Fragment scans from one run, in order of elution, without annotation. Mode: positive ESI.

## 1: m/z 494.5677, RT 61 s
mz <- c(127.145, 158.967, 226.952, 362.928, 425.139, 427.150, 428.247, 430.915, 452.481, 453.490, 478.834, 491.300, 492.800, 494.568)
intensity <- c(6, 10, 111, 19, 7, 7, 9, 16, 60, 12, 7, 7, 9, 999)

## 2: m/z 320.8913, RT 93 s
mz <- c(133.099, 162.973, 163.971, 180.982, 186.910, 209.979, 240.747, 240.987, 241.992, 242.985, 252.913, 258.996, 318.685, 319.220)
intensity <- c(45, 781, 60, 130, 46, 43, 45, 999, 172, 140, 44, 55, 45, 49)

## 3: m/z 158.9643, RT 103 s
mz <- c(97.994, 98.993, 99.990, 106.998, 116.005, 117.004, 120.010, 137.001, 138.998, 140.992, 143.006, 146.006, 147.003, 149.972)
intensity <- c(999, 139, 179, 946, 278, 154, 101, 444, 99, 124, 94, 174, 146, 118)

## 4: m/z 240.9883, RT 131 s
mz <- c(131.963, 132.036, 155.144, 156.013, 161.965, 162.974, 164.962, 180.983, 181.990, 206.116, 207.014, 222.190, 239.089, 239.146)
intensity <- c(69, 77, 73, 71, 73, 999, 106, 334, 71, 69, 69, 74, 74, 70)

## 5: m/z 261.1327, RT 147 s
mz <- c(102.943, 177.163, 178.945, 184.026, 201.120, 209.020, 212.998, 217.084, 218.979, 220.972, 244.900, 254.876, 259.081, 261.131)
intensity <- c(99, 86, 99, 122, 111, 99, 91, 97, 137, 99, 93, 90, 93, 999)

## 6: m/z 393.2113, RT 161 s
mz <- c(149.019, 201.888, 237.997, 274.016, 275.164, 294.925, 302.946, 304.889, 313.172, 319.228, 320.938, 329.177, 361.080, 393.208)
intensity <- c(99, 50, 48, 46, 52, 61, 55, 46, 69, 73, 61, 47, 51, 999)

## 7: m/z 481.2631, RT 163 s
mz <- c(109.099, 214.048, 219.893, 252.928, 273.842, 298.931, 316.894, 326.913, 358.920, 401.152, 419.958, 430.836, 464.943, 481.261)
intensity <- c(72, 74, 75, 79, 77, 72, 74, 146, 75, 74, 108, 80, 84, 999)

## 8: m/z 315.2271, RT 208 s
mz <- c(108.058, 122.060, 162.974, 163.974, 181.017, 234.995, 240.990, 243.988, 251.948, 255.948, 297.962, 309.172, 313.207, 315.228)
intensity <- c(95, 73, 74, 86, 79, 74, 215, 80, 80, 74, 79, 89, 311, 999)

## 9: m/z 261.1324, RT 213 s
mz <- c(100.998, 147.102, 163.913, 179.043, 179.961, 189.090, 203.095, 210.135, 213.946, 218.120, 219.932, 259.088, 259.117, 261.129)
intensity <- c(71, 68, 75, 65, 82, 89, 65, 79, 80, 64, 112, 90, 65, 999)

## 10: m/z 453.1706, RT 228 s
mz <- c(203.038, 251.169, 300.999, 312.836, 335.978, 363.668, 376.076, 376.899, 377.726, 379.659, 387.247, 405.188, 451.231, 453.168)
intensity <- c(90, 67, 56, 68, 74, 85, 90, 67, 79, 56, 59, 62, 82, 999)

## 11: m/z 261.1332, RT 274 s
mz <- c(101.002, 141.944, 147.037, 158.912, 162.977, 178.943, 179.963, 180.947, 207.194, 218.931, 228.948, 259.117, 259.284, 261.130)
intensity <- c(156, 67, 89, 76, 137, 73, 84, 68, 68, 78, 81, 101, 76, 999)

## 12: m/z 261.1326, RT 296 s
mz <- c(137.953, 149.064, 173.078, 176.959, 178.948, 179.958, 181.119, 218.009, 240.982, 255.038, 257.954, 259.120, 259.279, 261.133)
intensity <- c(65, 65, 68, 64, 62, 65, 66, 71, 75, 66, 88, 87, 104, 999)

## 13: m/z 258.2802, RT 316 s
mz <- c(144.000, 149.103, 162.058, 168.152, 188.068, 197.971, 205.083, 213.882, 215.951, 224.131, 229.147, 239.177, 256.264, 258.279)
intensity <- c(95, 85, 91, 109, 119, 97, 91, 103, 95, 103, 105, 91, 160, 999)

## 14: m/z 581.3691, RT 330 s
mz <- c(184.072, 239.181, 301.151, 304.205, 345.168, 385.162, 442.841, 448.872, 464.772, 474.003, 503.845, 539.492, 579.383, 581.368)
intensity <- c(105, 85, 96, 80, 84, 82, 78, 89, 91, 82, 80, 84, 84, 999)

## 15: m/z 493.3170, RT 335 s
mz <- c(107.048, 185.080, 215.086, 262.117, 263.194, 288.915, 382.203, 410.912, 413.254, 419.253, 424.182, 424.891, 447.211, 493.312)
intensity <- c(64, 62, 54, 60, 72, 93, 56, 57, 67, 74, 56, 106, 60, 999)

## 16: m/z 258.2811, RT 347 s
mz <- c(107.960, 117.094, 125.060, 133.101, 134.047, 135.118, 139.113, 153.125, 179.963, 207.183, 226.072, 240.269, 256.263, 256.300)
intensity <- c(282, 335, 282, 335, 421, 302, 427, 289, 309, 348, 348, 315, 999, 710)

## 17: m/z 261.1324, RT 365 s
mz <- c(154.965, 164.005, 179.961, 180.949, 198.151, 199.034, 209.982, 211.117, 220.118, 238.938, 258.275, 259.119, 259.281, 261.129)
intensity <- c(65, 64, 110, 78, 80, 64, 75, 78, 72, 74, 75, 80, 145, 999)

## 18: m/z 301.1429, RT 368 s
mz <- c(118.994, 153.159, 155.084, 162.081, 176.007, 185.977, 202.038, 210.923, 211.097, 238.922, 240.120, 285.103, 299.114, 301.138)
intensity <- c(68, 61, 56, 64, 64, 67, 68, 57, 60, 57, 56, 59, 65, 999)

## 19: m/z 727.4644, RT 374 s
mz <- c(184.072, 299.079, 301.124, 321.873, 357.139, 371.252, 419.194, 522.783, 567.803, 590.838, 604.221, 605.313, 612.724, 727.461)
intensity <- c(51, 37, 40, 42, 45, 41, 48, 38, 40, 36, 37, 36, 36, 999)

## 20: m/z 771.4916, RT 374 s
mz <- c(140.152, 265.962, 294.949, 334.128, 419.233, 476.354, 498.889, 499.125, 595.054, 597.849, 715.220, 759.558, 769.270, 771.487)
intensity <- c(89, 86, 89, 64, 67, 64, 73, 85, 83, 71, 80, 71, 65, 999)

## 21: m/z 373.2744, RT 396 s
mz <- c(70.956, 199.945, 212.200, 255.138, 268.262, 285.129, 288.918, 292.904, 310.966, 313.262, 325.113, 371.165, 371.266, 373.271)
intensity <- c(88, 74, 75, 97, 86, 77, 130, 70, 70, 80, 75, 279, 77, 999)

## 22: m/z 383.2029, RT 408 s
mz <- c(216.027, 237.071, 263.982, 270.918, 282.906, 287.261, 333.164, 335.162, 341.211, 351.175, 356.079, 381.155, 381.253, 383.200)
intensity <- c(58, 61, 62, 57, 60, 74, 75, 129, 124, 89, 74, 73, 69, 999)

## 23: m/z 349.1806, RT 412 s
mz <- c(90.901, 103.000, 111.114, 124.986, 197.138, 206.885, 237.896, 270.315, 309.209, 311.239, 331.258, 335.278, 347.166, 349.179)
intensity <- c(40, 40, 44, 38, 43, 39, 44, 82, 43, 157, 59, 40, 43, 999)

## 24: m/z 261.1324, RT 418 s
mz <- c(140.039, 140.143, 156.102, 160.986, 178.099, 201.169, 213.120, 226.967, 243.202, 259.036, 259.067, 259.121, 259.286, 261.131)
intensity <- c(74, 78, 66, 96, 80, 77, 74, 84, 68, 66, 75, 134, 190, 999)

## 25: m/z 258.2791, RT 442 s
mz <- c(105.070, 109.111, 124.953, 128.112, 133.096, 158.929, 197.971, 203.098, 207.175, 217.134, 240.152, 244.128, 256.261, 258.279)
intensity <- c(74, 74, 74, 77, 71, 61, 65, 63, 148, 74, 68, 72, 69, 999)

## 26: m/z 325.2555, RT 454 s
mz <- c(107.071, 132.027, 149.056, 157.063, 169.106, 171.084, 187.086, 254.799, 277.155, 285.279, 286.311, 290.112, 323.177, 323.237)
intensity <- c(531, 645, 759, 999, 683, 860, 645, 557, 544, 822, 860, 620, 797, 910)

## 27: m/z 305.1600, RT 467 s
mz <- c(135.084, 136.085, 137.141, 143.115, 155.178, 236.906, 245.941, 254.123, 279.925, 285.228, 286.904, 303.102, 303.147, 305.158)
intensity <- c(77, 82, 74, 80, 87, 75, 74, 84, 94, 104, 86, 115, 74, 999)

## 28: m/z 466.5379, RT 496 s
mz <- c(214.257, 262.918, 263.201, 293.130, 373.838, 381.227, 448.791, 463.269, 464.308, 466.534)
intensity <- c(81, 47, 75, 51, 58, 55, 54, 138, 54, 999)

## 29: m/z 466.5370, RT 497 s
mz <- c(123.115, 129.989, 132.031, 133.083, 158.969, 183.996, 213.126, 301.137, 437.238, 440.482, 463.286, 463.772, 464.302, 466.533)
intensity <- c(34, 37, 32, 37, 37, 33, 29, 34, 33, 37, 35, 60, 77, 999)

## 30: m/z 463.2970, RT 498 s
mz <- c(171.133, 192.019, 242.154, 257.929, 270.322, 327.928, 337.132, 373.210, 403.035, 411.918, 460.290, 461.221, 461.288)
intensity <- c(853, 978, 999, 978, 791, 874, 936, 895, 915, 832, 936, 811, 791)

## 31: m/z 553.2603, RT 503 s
mz <- c(235.141, 288.919, 299.268, 329.953, 337.241, 352.897, 418.880, 422.216, 438.854, 502.135, 529.580, 541.731, 551.354, 553.257)
intensity <- c(54, 52, 53, 53, 58, 45, 52, 47, 48, 44, 49, 44, 218, 999)

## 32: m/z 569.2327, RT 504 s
mz <- c(187.168, 226.953, 294.949, 303.154, 308.147, 313.271, 318.735, 326.263, 425.827, 430.914, 479.866, 492.889, 567.325, 569.229)
intensity <- c(72, 323, 97, 79, 84, 166, 78, 93, 70, 76, 81, 66, 72, 999)

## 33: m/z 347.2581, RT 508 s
mz <- c(171.050, 251.105, 260.955, 261.080, 281.905, 282.104, 296.177, 318.042, 328.202, 329.198, 329.238, 345.155, 347.255)
intensity <- c(29, 38, 34, 31, 32, 29, 39, 25, 38, 29, 28, 22, 999)

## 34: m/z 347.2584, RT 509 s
mz <- c(177.110, 201.982, 235.159, 241.056, 274.227, 278.930, 286.961, 304.701, 318.064, 331.260, 344.340, 345.122, 345.148, 347.255)
intensity <- c(73, 68, 70, 86, 68, 92, 107, 78, 86, 76, 70, 72, 148, 999)

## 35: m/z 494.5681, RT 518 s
mz <- c(220.922, 226.952, 270.964, 288.917, 289.934, 290.126, 290.919, 383.231, 449.689, 460.290, 463.768, 492.308, 492.791, 494.565)
intensity <- c(55, 85, 52, 199, 87, 59, 54, 75, 59, 67, 56, 62, 53, 999)

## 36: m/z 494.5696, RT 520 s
mz <- c(226.950, 242.291, 271.311, 288.921, 288.974, 311.208, 409.284, 424.895, 425.285, 440.799, 463.283, 489.915, 492.297, 494.564)
intensity <- c(111, 44, 36, 149, 40, 36, 36, 44, 36, 36, 36, 36, 93, 999)

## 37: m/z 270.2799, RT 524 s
mz <- c(52.970, 109.101, 121.101, 135.056, 158.961, 163.144, 182.993, 185.888, 187.144, 193.114, 217.950, 230.181, 268.203, 270.278)
intensity <- c(73, 62, 62, 69, 70, 79, 82, 62, 62, 65, 79, 62, 63, 999)

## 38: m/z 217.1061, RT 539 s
mz <- c(128.982, 146.104, 147.121, 153.122, 185.104, 197.112, 199.031, 200.922, 215.092, 215.120, 215.173, 217.103)
intensity <- c(55, 72, 63, 66, 63, 63, 54, 79, 61, 123, 92, 999)

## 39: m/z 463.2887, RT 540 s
mz <- c(242.278, 243.283, 259.116, 275.127, 282.893, 315.174, 329.115, 354.222, 389.207, 405.228, 405.265, 407.281, 426.267, 463.286)
intensity <- c(401, 302, 295, 295, 436, 295, 289, 464, 443, 317, 471, 310, 366, 999)

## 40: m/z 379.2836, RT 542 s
mz <- c(174.940, 188.101, 195.999, 303.134, 306.278, 309.112, 314.853, 339.270, 357.993, 371.885, 376.266, 377.177, 377.228, 379.282)
intensity <- c(75, 65, 60, 56, 70, 59, 70, 56, 86, 68, 64, 113, 89, 999)

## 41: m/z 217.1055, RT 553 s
mz <- c(82.010, 105.072, 113.006, 134.095, 145.098, 177.126, 213.137, 215.058, 215.089, 215.141, 215.197, 217.105)
intensity <- c(55, 56, 65, 70, 65, 58, 58, 68, 47, 64, 64, 999)

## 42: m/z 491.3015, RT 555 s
mz <- c(124.080, 216.920, 224.116, 236.135, 270.320, 273.849, 288.924, 311.124, 343.163, 386.934, 453.779, 489.299, 489.392, 491.298)
intensity <- c(478, 489, 608, 630, 500, 500, 532, 445, 543, 652, 597, 456, 478, 999)

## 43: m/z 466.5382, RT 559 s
mz <- c(183.095, 226.950, 265.960, 270.312, 309.714, 397.274, 403.415, 429.337, 430.931, 435.243, 445.508, 464.280, 464.797, 466.534)
intensity <- c(16, 28, 27, 16, 17, 15, 16, 16, 15, 14, 14, 28, 17, 999)

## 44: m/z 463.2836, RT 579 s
mz <- c(209.075, 214.258, 242.283, 257.977, 269.878, 304.288, 350.311, 352.804, 362.280, 383.270, 395.246, 453.682, 460.794, 461.298)
intensity <- c(402, 576, 999, 478, 554, 391, 391, 391, 424, 478, 619, 576, 532, 511)

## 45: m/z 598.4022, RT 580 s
mz <- c(158.967, 199.127, 226.953, 313.280, 358.996, 391.237, 430.913, 432.842, 434.886, 588.428, 595.384, 595.922, 596.386, 598.396)
intensity <- c(79, 79, 179, 105, 82, 79, 99, 84, 93, 106, 318, 344, 327, 999)

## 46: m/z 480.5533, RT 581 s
mz <- c(177.118, 233.129, 235.172, 371.163, 389.703, 406.929, 435.268, 437.692, 441.285, 441.314, 463.927, 477.307, 478.551, 480.547)
intensity <- c(93, 95, 93, 87, 105, 82, 76, 76, 84, 80, 91, 78, 89, 999)

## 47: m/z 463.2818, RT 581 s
mz <- c(177.158, 185.083, 190.901, 226.953, 255.957, 304.125, 311.117, 379.089, 388.329, 393.203, 452.675, 460.790, 461.292, 461.397)
intensity <- c(521, 425, 415, 468, 468, 415, 553, 468, 510, 553, 521, 436, 999, 425)

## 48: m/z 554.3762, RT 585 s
mz <- c(188.095, 219.100, 237.939, 277.155, 288.920, 358.279, 543.372, 543.883, 551.350, 551.632, 551.891, 552.355, 552.401, 554.373)
intensity <- c(55, 59, 56, 57, 55, 67, 56, 157, 313, 75, 155, 158, 69, 999)

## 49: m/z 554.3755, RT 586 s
mz <- c(188.107, 254.145, 358.257, 385.170, 508.551, 543.377, 543.884, 550.872, 551.235, 551.355, 551.410, 551.621, 552.355, 554.372)
intensity <- c(66, 112, 59, 54, 64, 49, 50, 53, 73, 164, 81, 63, 158, 999)

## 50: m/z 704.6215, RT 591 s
mz <- c(158.966, 226.951, 227.952, 285.174, 362.937, 377.905, 430.912, 498.898, 587.061, 617.550, 618.548, 630.579, 631.583, 704.614)
intensity <- c(198, 529, 132, 105, 127, 112, 171, 220, 119, 623, 235, 351, 169, 999)

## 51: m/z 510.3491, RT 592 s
mz <- c(99.041, 166.094, 177.118, 256.308, 306.888, 474.303, 482.867, 499.858, 507.299, 507.332, 507.399, 507.802, 508.579, 510.344)
intensity <- c(97, 122, 100, 89, 112, 93, 91, 120, 238, 126, 112, 108, 999, 346)

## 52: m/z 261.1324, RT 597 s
mz <- c(54.944, 103.073, 126.137, 148.918, 199.001, 240.139, 256.228, 257.096, 258.276, 259.074, 259.177, 259.219, 259.283, 261.133)
intensity <- c(32, 25, 32, 34, 27, 28, 27, 46, 59, 27, 26, 28, 43, 999)

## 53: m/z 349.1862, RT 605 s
mz <- c(160.133, 163.149, 219.171, 266.143, 301.216, 307.249, 311.917, 331.194, 347.130, 347.182, 349.183)
intensity <- c(54, 65, 51, 46, 58, 58, 50, 49, 53, 132, 999)

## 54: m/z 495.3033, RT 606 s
mz <- c(123.111, 158.967, 226.951, 271.311, 287.265, 324.707, 362.919, 385.096, 453.776, 463.280, 463.780, 492.275, 492.545, 495.297)
intensity <- c(45, 89, 247, 46, 49, 46, 67, 46, 42, 49, 45, 55, 59, 999)

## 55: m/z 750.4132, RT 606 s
mz <- c(301.140, 413.265, 414.273, 631.414, 653.323, 693.351, 694.369, 695.340, 709.380, 710.381, 711.380, 712.378, 713.383, 748.529)
intensity <- c(36, 79, 51, 29, 36, 83, 41, 30, 999, 464, 516, 202, 42, 28)

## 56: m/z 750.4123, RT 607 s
mz <- c(226.949, 413.269, 414.268, 694.353, 709.381, 710.384, 711.381, 712.381, 713.385, 750.406)
intensity <- c(21, 26, 23, 21, 999, 447, 419, 195, 55, 28)

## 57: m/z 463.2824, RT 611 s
mz <- c(126.981, 200.951, 226.950, 229.077, 293.973, 318.991, 325.077, 393.207, 394.218, 395.210, 435.957, 445.433, 460.328, 460.810)
intensity <- c(933, 733, 966, 649, 766, 983, 666, 699, 983, 766, 683, 849, 666, 999)

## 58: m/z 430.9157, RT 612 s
mz <- c(127.057, 141.162, 156.984, 158.962, 188.106, 226.950, 227.952, 258.050, 320.864, 386.308, 387.737, 415.254, 429.173, 429.321)
intensity <- c(59, 51, 55, 266, 62, 999, 96, 53, 91, 52, 54, 74, 76, 221)

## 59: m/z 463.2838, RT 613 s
mz <- c(151.021, 192.010, 215.887, 226.947, 228.960, 242.289, 264.931, 361.194, 393.206, 399.197, 417.434, 428.180, 461.296, 463.289)
intensity <- c(262, 269, 248, 290, 369, 617, 418, 298, 234, 305, 255, 290, 184, 999)

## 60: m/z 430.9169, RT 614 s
mz <- c(90.981, 149.020, 158.964, 223.078, 226.952, 227.953, 228.956, 362.686, 387.365, 415.248, 428.228, 428.741, 429.179, 429.316)
intensity <- c(55, 54, 98, 52, 999, 100, 49, 49, 46, 56, 136, 51, 53, 95)

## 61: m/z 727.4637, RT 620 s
mz <- c(134.051, 158.963, 226.950, 362.928, 430.914, 461.093, 523.342, 685.438, 686.430, 723.423, 723.548, 725.439, 725.577, 727.460)
intensity <- c(156, 103, 167, 97, 194, 93, 91, 93, 112, 104, 171, 116, 97, 999)

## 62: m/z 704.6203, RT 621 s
mz <- c(158.963, 226.951, 294.938, 362.926, 430.916, 617.546, 618.551, 619.556, 620.546, 630.581, 631.579, 632.596, 701.396, 704.619)
intensity <- c(172, 607, 106, 233, 370, 999, 378, 206, 137, 376, 123, 102, 131, 885)

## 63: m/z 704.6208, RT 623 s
mz <- c(158.962, 184.073, 226.953, 362.928, 430.914, 498.899, 566.893, 617.550, 618.550, 619.542, 630.586, 631.580, 639.411, 704.617)
intensity <- c(81, 73, 398, 207, 436, 82, 124, 283, 127, 63, 151, 73, 69, 999)

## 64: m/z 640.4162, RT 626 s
mz <- c(173.083, 177.110, 269.263, 363.209, 364.887, 419.233, 420.779, 507.147, 529.283, 569.324, 611.921, 625.948, 637.489, 640.416)
intensity <- c(527, 505, 549, 494, 483, 505, 560, 494, 483, 955, 615, 560, 582, 999)

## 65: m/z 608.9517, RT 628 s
mz <- c(186.127, 197.977, 200.957, 239.927, 270.290, 282.315, 320.864, 337.867, 404.910, 475.851, 573.866, 605.364, 606.366, 608.944)
intensity <- c(732, 633, 816, 690, 746, 999, 633, 675, 633, 661, 717, 647, 830, 929)

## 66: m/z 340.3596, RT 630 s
mz <- c(134.999, 169.013, 186.038, 193.079, 298.327, 322.170, 338.337, 340.358)
intensity <- c(69, 54, 54, 48, 46, 50, 157, 999)

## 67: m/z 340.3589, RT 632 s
mz <- c(175.140, 233.090, 293.165, 301.186, 303.297, 325.174, 338.345, 340.355)
intensity <- c(48, 82, 45, 50, 55, 42, 50, 999)

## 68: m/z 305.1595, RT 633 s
mz <- c(117.098, 146.124, 158.972, 178.063, 198.104, 216.900, 273.141, 303.109, 305.157)
intensity <- c(93, 82, 95, 107, 70, 120, 78, 136, 999)

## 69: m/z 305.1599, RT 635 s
mz <- c(123.096, 149.018, 172.979, 237.108, 303.098, 303.140, 303.214, 305.158)
intensity <- c(94, 71, 112, 118, 142, 73, 123, 999)

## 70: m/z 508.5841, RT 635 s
mz <- c(128.958, 188.104, 225.881, 226.950, 232.221, 265.969, 319.867, 334.999, 352.906, 438.834, 441.255, 441.299, 505.323, 508.584)
intensity <- c(67, 77, 95, 152, 72, 67, 77, 67, 78, 65, 72, 273, 91, 999)

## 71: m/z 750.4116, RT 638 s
mz <- c(226.948, 320.864, 329.176, 350.814, 451.206, 653.308, 684.443, 693.358, 696.351, 709.379, 710.381, 711.382, 712.381, 713.388)
intensity <- c(96, 50, 55, 55, 53, 115, 67, 56, 54, 999, 505, 465, 129, 79)

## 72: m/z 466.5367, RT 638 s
mz <- c(127.156, 201.072, 216.103, 227.189, 265.964, 352.804, 419.188, 427.278, 463.282, 463.720, 463.775, 464.283, 464.793, 466.531)
intensity <- c(118, 97, 134, 89, 199, 89, 85, 87, 300, 91, 190, 232, 116, 999)

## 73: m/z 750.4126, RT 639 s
mz <- c(158.964, 226.949, 238.910, 274.985, 286.914, 333.179, 362.943, 680.947, 709.380, 710.380, 711.381, 712.383, 713.383, 747.852)
intensity <- c(82, 111, 46, 52, 54, 57, 46, 48, 999, 360, 477, 189, 55, 50)

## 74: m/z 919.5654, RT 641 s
mz <- c(431.014, 477.372, 491.371, 506.387, 508.389, 519.400, 535.361, 549.379, 564.408, 578.429, 609.413, 651.438, 652.439, 883.747)
intensity <- c(529, 572, 550, 502, 593, 743, 999, 588, 497, 732, 577, 694, 513, 465)

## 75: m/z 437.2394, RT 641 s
mz <- c(127.084, 136.064, 165.048, 184.935, 227.008, 301.252, 315.229, 338.029, 359.226, 371.251, 396.435, 420.791, 435.408, 435.527)
intensity <- c(537, 537, 662, 999, 525, 487, 475, 487, 575, 899, 512, 500, 550, 562)

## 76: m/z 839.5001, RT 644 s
mz <- c(159.000, 227.006, 295.004, 363.014, 369.721, 431.016, 499.021, 538.047, 567.023, 568.025, 583.389, 635.032, 703.033, 705.049)
intensity <- c(238, 999, 214, 420, 203, 355, 210, 214, 406, 251, 537, 303, 365, 234)

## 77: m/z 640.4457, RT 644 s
mz <- c(159.003, 173.196, 213.067, 223.191, 330.811, 363.024, 402.905, 576.511, 597.595, 623.572, 630.116, 637.520, 638.099, 638.555)
intensity <- c(516, 516, 550, 561, 494, 505, 494, 550, 752, 516, 628, 999, 583, 583)

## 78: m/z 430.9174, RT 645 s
mz <- c(159.002, 161.012, 227.006, 228.007, 229.015, 293.024, 319.089, 320.941, 363.015, 415.356, 418.743, 428.395, 429.275, 429.340)
intensity <- c(134, 31, 999, 42, 37, 32, 29, 44, 65, 49, 29, 37, 38, 46)

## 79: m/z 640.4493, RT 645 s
mz <- c(107.991, 117.118, 142.974, 220.109, 227.008, 255.300, 313.334, 352.886, 384.346, 518.349, 527.786, 637.271, 638.044, 638.120)
intensity <- c(559, 654, 511, 666, 559, 559, 523, 523, 535, 618, 571, 749, 606, 999)

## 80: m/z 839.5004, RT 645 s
mz <- c(159.003, 168.994, 227.006, 295.011, 301.287, 316.379, 363.013, 567.021, 583.388, 584.405, 617.680, 703.026, 771.671, 836.817)
intensity <- c(486, 175, 999, 188, 180, 177, 352, 278, 750, 243, 243, 161, 276, 166)

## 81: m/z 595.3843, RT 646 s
mz <- c(155.104, 184.933, 186.846, 227.005, 252.936, 272.888, 300.271, 411.319, 431.021, 510.409, 525.420, 530.483, 581.583, 593.729)
intensity <- c(929, 999, 522, 917, 731, 615, 500, 546, 639, 615, 975, 534, 511, 615)

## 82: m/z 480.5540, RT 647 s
mz <- c(133.145, 166.171, 207.200, 227.061, 232.242, 281.111, 299.220, 300.244, 328.928, 344.093, 346.067, 441.509, 442.519, 447.013)
intensity <- c(120, 128, 125, 125, 136, 159, 128, 123, 133, 146, 164, 999, 475, 138)

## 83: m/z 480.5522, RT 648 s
mz <- c(155.142, 167.017, 175.195, 227.053, 235.240, 257.255, 267.319, 389.125, 419.423, 441.508, 442.509, 452.745, 474.354, 478.552)
intensity <- c(358, 367, 367, 367, 393, 358, 350, 324, 350, 999, 461, 393, 350, 572)

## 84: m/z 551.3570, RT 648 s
mz <- c(122.158, 198.070, 216.193, 244.056, 276.259, 378.989, 425.413, 441.514, 471.453, 481.491, 482.496, 504.496, 519.604, 549.611)
intensity <- c(356, 382, 374, 339, 426, 382, 374, 391, 339, 999, 374, 339, 426, 408)

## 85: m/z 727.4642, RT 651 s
mz <- c(159.042, 227.059, 227.092, 233.929, 252.997, 363.126, 373.387, 643.869, 685.774, 686.767, 687.770, 701.782, 713.400, 725.419)
intensity <- c(457, 659, 669, 521, 552, 510, 521, 839, 999, 829, 478, 584, 510, 510)

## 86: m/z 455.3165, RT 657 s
mz <- c(133.148, 173.157, 175.096, 253.004, 256.078, 299.300, 319.029, 321.017, 419.966, 420.873, 424.491, 453.429, 453.467, 453.502)
intensity <- c(423, 441, 414, 432, 486, 459, 513, 666, 459, 414, 585, 765, 999, 414)

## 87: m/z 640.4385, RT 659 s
mz <- c(227.062, 237.257, 277.266, 289.287, 305.117, 336.988, 569.588, 583.117, 603.726, 615.720, 624.853, 625.769, 637.838, 638.933)
intensity <- c(999, 529, 576, 494, 494, 658, 506, 506, 506, 611, 529, 517, 506, 517)

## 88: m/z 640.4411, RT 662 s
mz <- c(122.154, 143.008, 203.170, 233.022, 266.090, 325.237, 335.123, 337.096, 363.099, 431.125, 433.055, 569.586, 638.718, 638.905)
intensity <- c(428, 999, 447, 438, 600, 476, 457, 637, 457, 523, 447, 561, 447, 533)

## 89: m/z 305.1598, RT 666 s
mz <- c(155.990, 229.178, 247.214, 276.080, 285.351, 303.179, 303.234)
intensity <- c(999, 811, 978, 749, 957, 936, 957)

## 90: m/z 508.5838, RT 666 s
mz <- c(166.060, 255.214, 268.327, 295.267, 298.260, 319.324, 429.104, 437.338, 437.394, 439.340, 441.413, 470.484, 503.011, 506.685)
intensity <- c(563, 679, 615, 679, 781, 538, 602, 551, 602, 589, 961, 704, 743, 999)

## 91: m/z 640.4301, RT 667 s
mz <- c(102.992, 108.111, 159.003, 227.001, 229.006, 268.323, 283.335, 320.930, 375.303, 425.832, 567.034, 568.533, 637.574, 638.842)
intensity <- c(696, 657, 582, 885, 721, 607, 683, 632, 595, 607, 885, 582, 999, 898)

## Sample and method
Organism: Cyanobacteria
Acquired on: maXis
Preparation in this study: Cyanobacterial extracts fractionated in 96-well plates, analyzed by LC-ESI-qToF MS/MS on a maXis instrument.
Run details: method: LC-ESI-qToF MS/MS, maXis
Dataset: Cyanobacteria
